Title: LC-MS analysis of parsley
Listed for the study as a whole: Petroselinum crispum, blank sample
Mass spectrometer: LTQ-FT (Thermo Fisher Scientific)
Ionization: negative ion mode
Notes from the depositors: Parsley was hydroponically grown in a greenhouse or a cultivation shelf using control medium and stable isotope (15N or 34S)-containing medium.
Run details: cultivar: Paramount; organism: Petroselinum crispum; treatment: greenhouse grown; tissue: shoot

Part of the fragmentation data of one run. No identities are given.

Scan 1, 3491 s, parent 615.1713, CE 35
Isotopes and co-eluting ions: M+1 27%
# DOMINANT (over 60%)
470.2191 472.1559
# MAJOR (25 to 60%)
428.1813 469.1184 471.3228 514.2017
# MINOR (5 to 25%)
307.1361 308.2115 325.1240 326.2491 426.1896 427.2364 451.0822 452.2119 510.3152 513.3063 554.0595
# TRACE (up to 5%)
230.1512 349.1610 350.2465 389.1046 390.1865 408.1425 425.0662 453.7538 509.2743 521.7045 542.9966 543.6434 564.5738 571.7890 572.4443 584.5914 593.6870 597.7499 598.5125

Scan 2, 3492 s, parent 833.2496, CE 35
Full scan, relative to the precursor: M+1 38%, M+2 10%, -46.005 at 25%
# DOMINANT (over 60%)
790.3862
# MINOR (5 to 25%)
789.7225 815.5462
# TRACE (up to 5%)
460.2274 545.4666 556.2756 564.1176 588.3530 629.0349 654.1159 657.5119 658.2364 712.0687 722.1105 746.6339 748.0496 788.5095 816.3494 817.8704

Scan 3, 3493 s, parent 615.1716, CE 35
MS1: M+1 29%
# DOMINANT (over 60%)
469.1827 471.1771
# MAJOR (25 to 60%)
427.1882
# MINOR (5 to 25%)
307.2059 325.1497 349.2629 425.2115 451.2357 509.2241 513.1558 553.1258
# TRACE (up to 5%)
229.1524 305.1739 389.2338 564.2173 571.1138 597.3201

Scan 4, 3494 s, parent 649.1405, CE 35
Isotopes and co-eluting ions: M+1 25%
# DOMINANT (over 60%)
606.2261
# MAJOR (25 to 60%)
631.4445
# MINOR (5 to 25%)
313.2243 455.5175 526.4670 564.1724 565.3845 575.9015 591.1719 603.8525 605.3109 608.0988 612.3305 614.4543 618.0567 628.5152 632.3414
# TRACE (up to 5%)
260.2362 272.1009 283.1918 285.2165 300.9139 380.1183 397.8658 417.4028 505.1724 517.3436 528.4858 545.0856 547.1796 588.2330 589.2029 622.3817 627.7460 629.4239 635.9608

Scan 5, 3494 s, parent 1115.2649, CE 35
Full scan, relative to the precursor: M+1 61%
# DOMINANT (over 60%)
1028.0770
# MINOR (5 to 25%)
934.8165 1029.8259 1071.3065 1072.0591
# TRACE (up to 5%)
459.5329 514.4081 592.8064 739.4282 838.0836 887.7760 895.4354 939.5111 985.1448 986.1178 995.3121 996.7457 1053.9010 1083.9048 1097.7595

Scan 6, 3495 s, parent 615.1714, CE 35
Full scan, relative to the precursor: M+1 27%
# DOMINANT (over 60%)
471.1672
# MAJOR (25 to 60%)
427.2780 469.1877
# MINOR (5 to 25%)
307.1417 325.2435 349.1222 451.2230 509.2884 513.2077 553.1128
# TRACE (up to 5%)
229.0408 304.9867 367.0967 389.2744 407.1902 425.1180 543.2493 570.6039 571.2681 597.2114

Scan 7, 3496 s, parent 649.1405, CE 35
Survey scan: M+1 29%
# DOMINANT (over 60%)
606.1754
# MINOR (5 to 25%)
462.3492 590.4986 599.0167 607.3005 609.1023 628.0204 632.6079
# TRACE (up to 5%)
259.9875 297.9669 299.1766 314.2476 332.1748 433.0635 439.1212 468.5598 487.7113 492.4013 499.4048 502.4389 506.4174 519.1463 522.1285 525.2885 566.0456 568.8170 570.3163 573.5455 577.3945 578.2212 588.0541 604.0917 608.4851 619.5232 630.1393 631.2537

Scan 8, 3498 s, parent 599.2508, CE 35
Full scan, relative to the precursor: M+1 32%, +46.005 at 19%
# DOMINANT (over 60%)
555.3103
# MINOR (5 to 25%)
509.3527 527.3250 581.2211
# TRACE (up to 5%)
537.3523 563.1205

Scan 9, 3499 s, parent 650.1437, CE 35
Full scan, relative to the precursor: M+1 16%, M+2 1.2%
# DOMINANT (over 60%)
606.1368
# MINOR (5 to 25%)
311.2955 313.8741 332.3260 338.1935 379.3988 486.5651 517.6567 547.1214 548.3857 564.1251 573.9225 587.0947 589.5366 599.1823 604.5344 605.4222 606.8694 608.3580 612.8902 620.2870 627.5568 629.3270 630.8583 631.6199 632.3978 633.3881 635.5244
# TRACE (up to 5%)
354.0989 410.0460 453.2770 466.9879 498.8648 505.4119 528.3178 553.7272

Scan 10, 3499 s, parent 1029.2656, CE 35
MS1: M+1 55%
# DOMINANT (over 60%)
985.1709
# TRACE (up to 5%)
291.0917 659.0801 821.1693 864.9547 943.1812

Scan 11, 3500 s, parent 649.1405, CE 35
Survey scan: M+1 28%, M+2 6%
# DOMINANT (over 60%)
605.1856
# TRACE (up to 5%)
313.2622 546.2689 588.1884 589.2707 606.4153 626.1236 630.1683 631.3748

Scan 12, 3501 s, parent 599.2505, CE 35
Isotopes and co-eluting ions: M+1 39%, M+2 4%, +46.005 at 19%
# DOMINANT (over 60%)
555.2884
# MINOR (5 to 25%)
509.3217 527.2770 581.2299
# TRACE (up to 5%)
537.2609 563.3212

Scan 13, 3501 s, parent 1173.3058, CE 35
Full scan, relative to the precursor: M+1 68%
# DOMINANT (over 60%)
1129.1423
# TRACE (up to 5%)
965.3416 985.0342 1087.2048 1111.1816

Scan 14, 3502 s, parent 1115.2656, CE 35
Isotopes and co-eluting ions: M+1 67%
# DOMINANT (over 60%)
1028.0797
# MINOR (5 to 25%)
1071.3245 1071.9352 1097.9255
# TRACE (up to 5%)
659.5565 703.3739 770.0918 864.2205 880.3154 909.0343 910.2993 965.2231 966.4784 986.6169 1030.1470 1072.5515

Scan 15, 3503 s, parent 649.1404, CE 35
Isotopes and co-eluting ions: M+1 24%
# DOMINANT (over 60%)
605.1403
# TRACE (up to 5%)
211.1417 313.2119 546.0874 563.0767 587.9650 589.1926 606.1317 630.2501 631.3083

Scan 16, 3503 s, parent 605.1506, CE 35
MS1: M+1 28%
# DOMINANT (over 60%)
269.0782 563.1518
# MAJOR (25 to 60%)
473.1210 545.2291
# TRACE (up to 5%)
311.0608 431.2109 443.2233 455.1270

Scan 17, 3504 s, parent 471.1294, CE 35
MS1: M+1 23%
# DOMINANT (over 60%)
162.9555 307.0756
# MAJOR (25 to 60%)
325.1955 427.2258
# MINOR (5 to 25%)
145.0355
# TRACE (up to 5%)
161.0484 187.0646 289.2318 350.1490 425.0089 452.3491

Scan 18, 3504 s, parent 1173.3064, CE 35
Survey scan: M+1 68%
# DOMINANT (over 60%)
1129.1888
# MINOR (5 to 25%)
1128.5852
# TRACE (up to 5%)
469.2728 964.9600 1087.2546 1111.0997 1155.4067

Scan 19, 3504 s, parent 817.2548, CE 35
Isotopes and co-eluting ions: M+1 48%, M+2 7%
# DOMINANT (over 60%)
617.1873 773.0916
# MAJOR (25 to 60%)
284.1137 299.2009 545.1947 603.1844
# MINOR (5 to 25%)
269.1459 493.4293 537.2857 563.1819 575.2064 588.2602 589.2990 605.4055 621.2374 623.3978 635.2878 636.8642 640.4837 641.2657 654.4503 655.2332 745.4797 757.0801 771.4385 775.1442 785.3741 785.9952 798.8167
# TRACE (up to 5%)
297.0361 531.0375 546.2438 587.3208 693.3016 773.7977 787.6142

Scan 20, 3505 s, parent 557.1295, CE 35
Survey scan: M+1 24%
# DOMINANT (over 60%)
513.1028
# TRACE (up to 5%)
349.2151 471.1531

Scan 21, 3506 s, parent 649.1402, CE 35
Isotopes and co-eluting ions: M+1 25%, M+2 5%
# DOMINANT (over 60%)
605.1896
# TRACE (up to 5%)
210.7995 546.2594 588.2892 589.0911 606.2515 630.2551 631.3891

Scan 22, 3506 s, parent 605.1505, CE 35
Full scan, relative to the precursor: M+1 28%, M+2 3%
# DOMINANT (over 60%)
269.1963 563.1866
# MAJOR (25 to 60%)
473.1416 545.2618
# TRACE (up to 5%)
268.1966 311.0303 443.1620 455.1932

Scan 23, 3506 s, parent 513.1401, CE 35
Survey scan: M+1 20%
# DOMINANT (over 60%)
349.1176
# MAJOR (25 to 60%)
163.0267 469.2086
# MINOR (5 to 25%)
325.0381
# TRACE (up to 5%)
186.9641 305.9921 367.1769 409.2533 491.2212 495.2586

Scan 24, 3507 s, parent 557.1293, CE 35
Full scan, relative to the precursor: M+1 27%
# DOMINANT (over 60%)
513.1572
# TRACE (up to 5%)
349.2055 471.1502 535.0826

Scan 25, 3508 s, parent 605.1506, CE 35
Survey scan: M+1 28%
# DOMINANT (over 60%)
269.0120 563.1741
# MAJOR (25 to 60%)
473.1479 545.1983
# MINOR (5 to 25%)
311.0720
# TRACE (up to 5%)
431.1570 443.1913 455.2646

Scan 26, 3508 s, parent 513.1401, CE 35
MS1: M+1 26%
# DOMINANT (over 60%)
349.1380
# MAJOR (25 to 60%)
162.9977 469.2097
# MINOR (5 to 25%)
325.1216 367.1141
# TRACE (up to 5%)
187.0404 306.0411 409.0761 495.1751

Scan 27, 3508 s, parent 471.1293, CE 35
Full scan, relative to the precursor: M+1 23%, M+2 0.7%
# DOMINANT (over 60%)
162.9915 307.1511 308.1818 326.1296
# MAJOR (25 to 60%)
164.0638 325.2119 428.1813
# MINOR (5 to 25%)
427.3209
# TRACE (up to 5%)
145.0471 146.0065 160.8047 269.1624 289.2960 290.1341 454.2759

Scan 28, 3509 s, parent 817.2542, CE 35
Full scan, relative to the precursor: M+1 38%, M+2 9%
# DOMINANT (over 60%)
773.2123
# MAJOR (25 to 60%)
299.1103 545.4035 603.2702 617.2106
# MINOR (5 to 25%)
269.2094 284.1111 537.4511 561.2795 563.1978 575.2474 587.2064 605.3313 619.0676 635.1964 637.2173 640.3097 681.4371 717.2492 743.3928 745.2336 757.7560 775.2939 785.2792 798.7177 799.4402
# TRACE (up to 5%)
492.1379 544.7167 565.2852 591.8618 613.2178 621.2502 677.4315 713.0759 755.1693 757.0509

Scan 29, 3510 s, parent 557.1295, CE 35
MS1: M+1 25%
# DOMINANT (over 60%)
513.1365
# TRACE (up to 5%)
349.1488 471.1564 535.1803

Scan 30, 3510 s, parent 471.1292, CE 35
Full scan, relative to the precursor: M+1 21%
# DOMINANT (over 60%)
163.0449 307.1309 308.1789
# MAJOR (25 to 60%)
164.0361 325.1076 326.1462 428.2254
# MINOR (5 to 25%)
145.0495 427.2793
# TRACE (up to 5%)
146.0376 186.9468 269.1032 289.2058 290.2816 454.3582

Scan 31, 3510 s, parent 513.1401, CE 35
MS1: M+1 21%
# DOMINANT (over 60%)
349.1316
# MAJOR (25 to 60%)
163.1064 469.1862
# MINOR (5 to 25%)
325.1847
# TRACE (up to 5%)
145.1059 187.0918 306.1812 367.1803 409.1707 495.1990

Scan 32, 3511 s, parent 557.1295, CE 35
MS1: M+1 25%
# DOMINANT (over 60%)
513.1805
# MINOR (5 to 25%)
514.1618
# TRACE (up to 5%)
349.0663 471.2083 535.0131 535.6244

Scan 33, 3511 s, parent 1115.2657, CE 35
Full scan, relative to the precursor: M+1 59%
# DOMINANT (over 60%)
1027.0974
# MINOR (5 to 25%)
1070.8154 1071.5100
# TRACE (up to 5%)
862.9225 985.2036 1029.1312 1053.2294 1097.1375

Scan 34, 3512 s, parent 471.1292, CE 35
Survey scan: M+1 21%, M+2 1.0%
# DOMINANT (over 60%)
162.9898 307.1176 308.2009 325.1297
# MAJOR (25 to 60%)
164.0734 326.1533 428.2896
# MINOR (5 to 25%)
144.9771 427.3479
# TRACE (up to 5%)
146.1214 187.0869 268.1092 269.0885 289.2916 290.3134

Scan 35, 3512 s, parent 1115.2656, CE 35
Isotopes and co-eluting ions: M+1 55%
# DOMINANT (over 60%)
1027.1091
# MAJOR (25 to 60%)
1070.9163
# TRACE (up to 5%)
863.2601 985.2382

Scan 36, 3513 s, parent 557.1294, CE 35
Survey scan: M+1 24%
# DOMINANT (over 60%)
513.1591
# MINOR (5 to 25%)
514.1685 535.3127
# TRACE (up to 5%)
349.1231 471.2214

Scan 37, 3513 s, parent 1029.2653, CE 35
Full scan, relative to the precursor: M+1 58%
# DOMINANT (over 60%)
986.2410
# MINOR (5 to 25%)
985.5613
# TRACE (up to 5%)
601.5138 866.4004 884.4041 997.7234 1011.4924

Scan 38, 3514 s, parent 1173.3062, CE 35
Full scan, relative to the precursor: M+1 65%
# DOMINANT (over 60%)
1129.2977
# MINOR (5 to 25%)
1128.6631
# TRACE (up to 5%)
469.2071 702.9904 965.1735 985.3596 1086.8499 1087.5715 1154.9232

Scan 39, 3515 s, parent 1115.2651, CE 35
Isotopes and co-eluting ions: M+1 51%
# DOMINANT (over 60%)
1027.1306
# MAJOR (25 to 60%)
1070.9673
# TRACE (up to 5%)
495.1190 862.7891 985.2152 1027.8438 1028.9904

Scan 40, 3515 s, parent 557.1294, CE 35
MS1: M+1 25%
# DOMINANT (over 60%)
513.1716
# MAJOR (25 to 60%)
514.1255
# MINOR (5 to 25%)
535.2944
# TRACE (up to 5%)
349.2327 471.1019
